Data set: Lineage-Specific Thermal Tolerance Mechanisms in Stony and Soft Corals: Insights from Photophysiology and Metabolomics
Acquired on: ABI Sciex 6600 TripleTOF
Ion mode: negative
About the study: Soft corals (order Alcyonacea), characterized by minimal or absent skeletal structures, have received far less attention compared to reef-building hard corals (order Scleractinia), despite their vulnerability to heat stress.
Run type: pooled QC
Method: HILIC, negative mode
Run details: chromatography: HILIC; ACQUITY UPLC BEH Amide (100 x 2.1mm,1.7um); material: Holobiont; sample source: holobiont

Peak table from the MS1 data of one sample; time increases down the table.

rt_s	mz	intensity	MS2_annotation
1	116.929	5.7e4
20	248.974	1.2e6
21	413.892	4.6e4
22	254.108	9.4e4
22	664.065	5.8e4
23	235.073	4.3e6
23	666.061	9.6e5
23	148.953	5.0e5
23	293.078	3.5e5	C13H13N2O6-
23	169.007	2.6e5
23	221.056	2.3e5	C10H9N2O4-
23	137.036	2.1e5	C6H5N2O2-
23	337.045	1.1e5
23	583.166	1.0e5
23	376.115	8.5e4
23	336.047	8.3e4
23	320.076	7.4e4
23	338.043	6.5e4
23	407.117	6.3e4
23	611.198	5.8e4
23	514.146	5.7e4
23	95.978	5.2e4
23	269.078	5.2e4
23	383.093	5.0e4
23	216.034	3.4e6	C8H10NO4S-
23	547.404	2.5e6
23	591.429	1.3e6
23	519.372	1.3e6
23	563.399	9.6e5
23	391.115	7.6e5
23	575.434	6.7e5
23	237.087	5.0e5
23	635.456	4.7e5
23	545.388	3.2e5
23	143.004	3.1e5
23	589.413	2.5e5
23	202.018	2.5e5	C7H8NO4S-
23	573.418	2.1e5
23	212.056	2.0e5	C9H10NO5-
23	663.486	1.3e5
23	633.441	1.3e5
23	1018.555	1.2e5
23	476.166	9.4e4
23	546.173	8.1e4
23	692.122	6.9e4
23	486.153	6.6e4
23	445.123	6.4e4
23	370.113	5.7e4
23	561.415	5.5e4
23	438.150	5.4e4
23	156.066	5.3e4
23	1020.561	5.2e4
23	363.118	5.1e4
23	223.072	5.0e4
23	603.464	5.0e4
23	516.160	4.9e4
23	661.472	4.8e4
23	618.447	4.6e4
24	421.226	1.0e6
24	434.120	5.0e4
24	321.210	4.9e4
25	140.035	7.8e5	C6H6NO3-
25	293.179	6.6e5
25	679.481	8.8e4
25	351.120	8.0e4
25	265.148	1.6e6
25	607.436	4.9e5
25	621.454	2.5e5
25	309.173	1.4e5
25	651.449	9.1e4
25	465.303	5.4e4
25	417.141	5.3e4
26	579.409	8.5e5
26	593.425	8.3e5
26	565.393	6.8e5
26	605.423	1.4e5
26	551.376	1.4e5
26	277.147	8.4e4
26	126.020	8.2e4
26	283.120	8.0e4
26	173.045	7.6e4	C7H9O5-
26	577.392	7.5e4
26	555.302	6.7e4
26	223.100	4.7e4	C9H19O4S-
27	184.061	4.7e4	C8H10NO4-
28	166.051	1.3e6	C8H8NO3-
28	325.183	9.8e5
28	487.184	7.4e5
28	331.061	4.2e5
28	339.200	4.1e5
28	177.067	3.3e5
28	323.089	3.0e5
28	154.051	2.7e5
28	126.905	2.0e5
28	279.099	1.8e5
28	198.041	1.3e5	C8H8NO5-
28	285.018	7.7e4
28	811.279	4.7e4
28	247.072	4.7e4
28	311.169	1.2e6
28	281.143	6.0e5
28	297.153	5.2e5	C16H25O3S-
28	419.110	4.2e5
28	609.420	2.0e5
28	120.009	1.9e5	C6H2NO2-
28	623.435	1.4e5
28	595.406	1.4e5
28	369.195	1.1e5
28	152.035	1.1e5	C7H6NO3-
28	473.166	8.1e4
28	637.449	8.1e4
28	557.423	7.8e4
28	529.392	7.8e4
28	434.138	7.1e4
29	169.014	2.0e5
29	181.014	7.1e4	C8H5O5-
29	251.097	6.0e4
30	133.004	7.2e5	C6HN2O2-
30	122.996	6.3e5
30	165.030	1.0e5
30	413.220	6.9e4
30	626.129	6.7e4
30	531.134	5.4e4
30	105.009	4.7e4
30	138.019	4.4e4
30	394.126	2.3e6
30	191.046	1.3e6	C9H7N2O3-
30	209.021	1.0e6	C8H5N2O5-
30	348.084	1.0e6
30	281.080	5.8e5
30	293.078	3.9e5
30	563.199	3.0e5
30	254.067	2.7e5
30	227.056	2.6e5	C10H11O6-
30	660.487	1.8e5
30	688.517	1.7e5
30	549.183	1.1e5
30	163.050	8.8e4
30	159.971	6.9e4
30	136.004	6.1e4
30	686.501	5.7e4
30	266.067	5.5e4
30	688.247	5.5e4
30	493.010	5.0e4
31	406.162	1.8e6
31	572.119	1.3e6
31	237.088	9.7e5	C11H13N2O4-
31	206.013	9.2e5
31	355.195	7.1e5
31	666.477	5.8e5
31	182.046	5.1e5
31	276.088	3.1e5
31	253.083	3.0e5
31	183.042	2.9e5
31	433.135	2.5e5
31	334.068	2.5e5
31	275.169	2.5e5	C14H27O3S-
31	218.057	2.4e5
31	632.455	2.4e5
31	177.031	2.0e5	C8H5N2O3-
31	110.025	2.0e5
31	193.061	2.0e5
31	694.507	1.9e5
31	80.965	1.4e5
31	267.062	1.3e5
31	692.492	1.2e5
31	179.046	9.3e4
31	616.189	8.6e4
31	447.150	8.2e4
31	119.025	7.8e4
31	138.056	7.5e4
31	463.101	7.0e4
31	210.076	6.9e4
31	240.051	6.4e4
31	153.042	5.8e4
31	230.093	5.5e4
31	533.187	5.4e4
31	196.025	5.1e4
31	330.145	4.4e4
32	438.152	2.8e6
32	644.493	2.7e6
32	303.099	2.2e6
32	223.037	1.8e6
32	341.180	1.3e6
32	672.523	6.5e5
32	156.066	6.1e5
32	380.110	5.8e5
32	424.136	4.5e5
32	257.057	4.1e5
32	642.476	4.0e5
32	491.097	3.9e5
32	670.508	3.9e5
32	269.078	3.8e5	C11H13N2O6-
32	411.141	3.1e5
32	408.142	2.8e5
32	614.445	2.6e5
32	460.102	2.4e5
32	541.124	1.8e5
32	135.945	1.7e5
32	544.132	1.3e5
